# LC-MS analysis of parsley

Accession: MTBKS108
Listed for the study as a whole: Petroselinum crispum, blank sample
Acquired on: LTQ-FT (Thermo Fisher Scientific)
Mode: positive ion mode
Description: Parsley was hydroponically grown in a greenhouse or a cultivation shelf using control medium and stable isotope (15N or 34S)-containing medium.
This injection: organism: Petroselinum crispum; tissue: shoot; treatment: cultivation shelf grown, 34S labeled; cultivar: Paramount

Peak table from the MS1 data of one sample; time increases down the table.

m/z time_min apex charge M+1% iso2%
724.2301 44.93 6.7e4 - - -
523.3455 44.93 5.8e4 - - -
1312.3632 44.93 5.3e4 - - -
563.8364 44.93 4.3e4 - - -
505.3358 44.93 2.7e4 - - -
249.2057 44.93 2.2e4 - - -
1295.3536 44.97 1.8e5 1 68 -
573.1655 44.97 1.4e5 - - -
739.2662 44.97 1.2e5 - - -
921.2135 44.97 1.1e5 - - -
747.0931 44.97 5.4e4 - - -
520.7115 44.97 4.9e4 - - -
677.0145 44.97 4.6e4 - - -
936.1656 45.02 1.0e5 - - -
517.7180 45.02 1.0e5 - - -
803.2128 45.02 7.9e4 - - -
1120.6079 45.02 7.2e4 - - -
861.2445 45.02 5.8e4 - - -
967.4241 45.02 5.8e4 - - -
612.6460 45.02 5.5e4 - - -
516.9744 45.02 3.7e4 - - -
307.0795 45.02 2.4e4 - - -
509.1047 45.07 1.6e5 - - -
271.0809 45.07 1.3e5 - - -
937.1682 45.07 1.1e5 - - -
631.2063 45.07 1.1e5 - - -
907.2037 45.07 1.1e5 - - -
651.1543 45.07 9.1e4 - - -
561.1952 45.07 7.2e4 - - -
905.2277 45.07 6.8e4 - - -
562.0752 45.07 5.2e4 - - -
663.2640 45.07 4.7e4 - - -
1125.8848 45.07 4.2e4 - - -
204.0874 45.07 3.2e4 - - -
417.1749 45.07 3.2e4 - - -
409.1491 45.12 1.5e5 - - -
493.1304 45.12 1.1e5 - - -
532.1998 45.12 8.7e4 - - -
1137.2847 45.12 7.0e4 - - -
1127.6523 45.12 6.9e4 - - -
615.2646 45.12 5.9e4 - - -
560.3214 45.12 5.7e4 - - -
469.2633 45.17 5.5e4 - - -
436.2173 45.17 4.1e4 - - -
1037.3030 45.23 2.1e5 - - -
415.1597 45.27 1.0e5 - - -
673.2151 45.27 6.2e4 - - -
520.7175 45.27 4.5e4 - - -
1129.8077 45.27 3.5e4 - - -
1133.3165 45.33 1.2e5 - - -
434.1741 45.33 1.2e5 - - -
1129.9978 45.33 5.3e4 - - -
847.4537 45.33 3.8e4 - - -
964.8226 45.37 1.0e5 - - -
565.3069 45.37 9.8e4 - - -
564.9993 45.37 8.0e4 3 62 -
614.7406 45.37 7.8e4 - - -
368.5992 45.37 5.0e4 - - -
520.4620 45.37 4.4e4 - - -
564.9190 45.37 4.4e4 - - -
564.8603 45.37 3.7e4 - - -
562.9516 45.42 8.6e4 - - -
113.0336 45.42 5.7e4 - - -
1122.3505 45.42 5.6e4 - - -
699.2655 45.42 5.5e4 - - -
1128.8251 45.42 3.0e4 - - -
564.7992 45.42 2.3e4 - - -
671.2536 45.48 2.0e5 - - -
1411.3810 45.48 7.0e4 2 181 -
747.0839 45.48 5.6e4 - - -
700.3813 45.48 4.3e4 - - -
853.3151 45.54 1.3e5 - - -
962.2429 45.54 9.0e4 - - -
519.2113 45.54 6.2e4 - - -
518.4608 45.54 4.1e4 - - -
520.3336 45.54 3.8e4 - - -
664.0717 45.58 8.9e4 - - -
677.0240 45.58 5.2e4 - - -
1125.8762 45.58 4.2e4 - - -
339.0919 45.62 7.2e4 - - -
520.4685 45.62 3.7e4 - - -
981.3258 45.66 1.4e5 - - -
713.3030 45.66 9.1e4 - - -
475.2178 45.66 9.0e4 - - -
672.2531 45.66 6.4e4 - - -
563.8324 45.66 4.1e4 - - -
725.1587 45.72 9.9e4 - - -
434.2010 45.72 6.2e4 - - -
360.1648 45.72 6.1e4 - - -
225.0971 45.72 2.4e4 - - -
611.2332 45.77 1.7e5 - - -
411.1289 45.77 9.6e4 - - -
609.2190 45.77 7.4e4 - - -
474.1971 45.77 4.1e4 - - -
1163.3450 45.82 1.6e5 - - -
581.1861 45.82 1.5e5 - - -
873.2107 45.82 1.5e5 1 42 -
857.2743 45.82 1.2e5 - - -
616.2227 45.82 1.2e5 - - -
803.2423 45.82 9.5e4 - - -
